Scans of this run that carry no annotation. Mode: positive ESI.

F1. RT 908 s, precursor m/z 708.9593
551.259 42
552.328 43
607.357 360
608.356 212
663.378 999
664.339 381

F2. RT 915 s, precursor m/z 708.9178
552.265 40
607.345 348
608.297 210
641.482 135
663.364 999
664.387 356

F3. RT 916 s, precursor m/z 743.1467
607.292 142
608.308 141
663.380 999
664.346 416

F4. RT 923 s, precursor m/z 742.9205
607.311 251
608.308 131
663.383 999
664.395 328

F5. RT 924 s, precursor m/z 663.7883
335.975 185
495.103 266
496.169 133
507.296 111
549.179 188
551.181 999
552.219 322
607.297 891
608.278 409
661.436 99

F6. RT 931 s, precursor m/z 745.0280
461.178 42
509.241 58
603.443 40
607.304 144
663.385 999
664.393 338
665.335 93
697.219 45
726.679 46

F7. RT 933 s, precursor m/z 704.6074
210.067 64
232.009 152
364.003 999
364.999 173
366.077 58
477.119 256
591.252 657
592.232 295
621.373 66
702.437 66

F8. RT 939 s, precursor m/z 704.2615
232.058 79
364.009 999
364.993 106
388.978 147
418.889 83
477.101 220
569.284 236
591.290 643
592.227 107
685.329 59

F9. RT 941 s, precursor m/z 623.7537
463.931 230
486.334 182
491.868 193
513.227 298
560.428 186
591.615 184
604.335 673
605.250 245
621.384 999
621.625 317

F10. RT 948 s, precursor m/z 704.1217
209.959 44
232.017 179
350.001 44
364.016 999
365.031 177
382.007 50
477.096 316
591.245 704
592.271 161
674.867 40

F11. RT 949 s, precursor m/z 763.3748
228.033 75
545.335 48
621.303 116
621.520 105
622.462 113
679.431 61
680.516 52
681.790 77
682.378 999
719.381 89

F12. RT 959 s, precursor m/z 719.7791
364.010 226
365.059 176
379.959 117
447.929 142
497.060 141
545.214 188
577.440 277
578.430 158
592.479 141
605.345 999

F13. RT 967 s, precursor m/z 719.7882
363.994 639
441.053 342
477.139 449
577.467 340
605.335 838
606.255 901
640.262 429
641.334 999
673.283 398
699.648 545

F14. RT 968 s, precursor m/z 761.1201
561.272 44
664.367 55
680.944 119
681.390 999
682.366 691
758.502 95

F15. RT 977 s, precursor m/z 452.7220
172.145 61
310.228 113
312.227 999
313.252 124

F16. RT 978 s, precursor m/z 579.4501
220.115 247
227.047 242
277.772 614
404.978 443
443.866 242
469.059 999
559.265 311
560.211 264
561.084 253
577.468 497

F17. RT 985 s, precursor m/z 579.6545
212.834 300
226.879 999
324.334 280
468.147 261
469.079 626
489.241 199
506.147 276
509.104 187
560.233 330
562.272 348

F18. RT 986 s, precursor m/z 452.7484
172.136 62
184.043 61
310.227 111
312.220 999
313.176 203

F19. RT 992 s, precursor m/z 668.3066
537.147 41
586.355 409
587.378 999
588.349 274
634.171 84
635.251 95
636.182 53

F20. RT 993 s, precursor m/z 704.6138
232.018 86
349.878 59
364.009 999
365.076 123
382.032 41
477.062 167
591.279 809
592.243 128
659.376 114

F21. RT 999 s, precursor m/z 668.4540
332.084 395
474.304 541
491.210 989
586.302 669
587.236 999
587.465 883
588.385 414
589.366 642
597.081 520
609.364 404

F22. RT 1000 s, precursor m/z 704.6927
231.955 105
364.035 999
365.047 194
382.146 67
477.176 214
478.133 75
591.270 594
592.309 190
659.357 49
686.447 45

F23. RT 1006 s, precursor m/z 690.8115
232.019 118
350.020 837
351.021 136
364.057 545
463.035 169
571.270 613
572.417 151
577.227 999
578.184 379
579.271 90

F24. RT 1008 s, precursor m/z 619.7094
264.954 373
277.028 488
281.126 498
403.117 537
432.991 560
491.178 484
538.253 455
573.355 697
603.227 999
617.477 718

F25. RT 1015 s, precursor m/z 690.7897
231.962 117
349.998 666
351.021 254
363.987 310
365.080 147
463.098 288
477.168 110
571.328 217
577.255 999
578.147 160

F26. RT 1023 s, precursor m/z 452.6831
172.153 117
184.181 106
310.165 87
312.243 999
312.784 42
313.245 160
368.958 119
405.991 47

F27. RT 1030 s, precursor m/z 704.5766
231.913 109
309.071 116
363.985 999
365.044 177
477.127 325
478.137 93
591.280 437
593.362 118
620.619 103
621.373 146

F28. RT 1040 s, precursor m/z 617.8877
250.124 468
403.863 880
459.023 296
479.209 310
499.303 483
533.649 341
535.013 580
582.459 298
603.897 381
604.523 999

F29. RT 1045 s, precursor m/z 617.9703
212.803 623
242.866 531
332.000 817
357.022 658
357.709 447
521.022 495
536.682 366
570.918 501
575.618 431
599.389 999

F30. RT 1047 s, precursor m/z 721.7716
333.899 200
364.960 177
397.080 999
541.851 263
638.042 433
639.195 387
640.272 829
698.334 165
704.367 177
709.647 216

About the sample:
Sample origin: Fungi
Mass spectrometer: amaZon X
Preparation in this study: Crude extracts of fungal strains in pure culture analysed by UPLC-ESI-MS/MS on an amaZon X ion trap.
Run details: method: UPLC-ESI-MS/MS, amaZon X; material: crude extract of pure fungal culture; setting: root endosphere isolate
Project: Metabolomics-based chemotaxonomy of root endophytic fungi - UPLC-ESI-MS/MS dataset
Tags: Endophytes, Fungi
Repository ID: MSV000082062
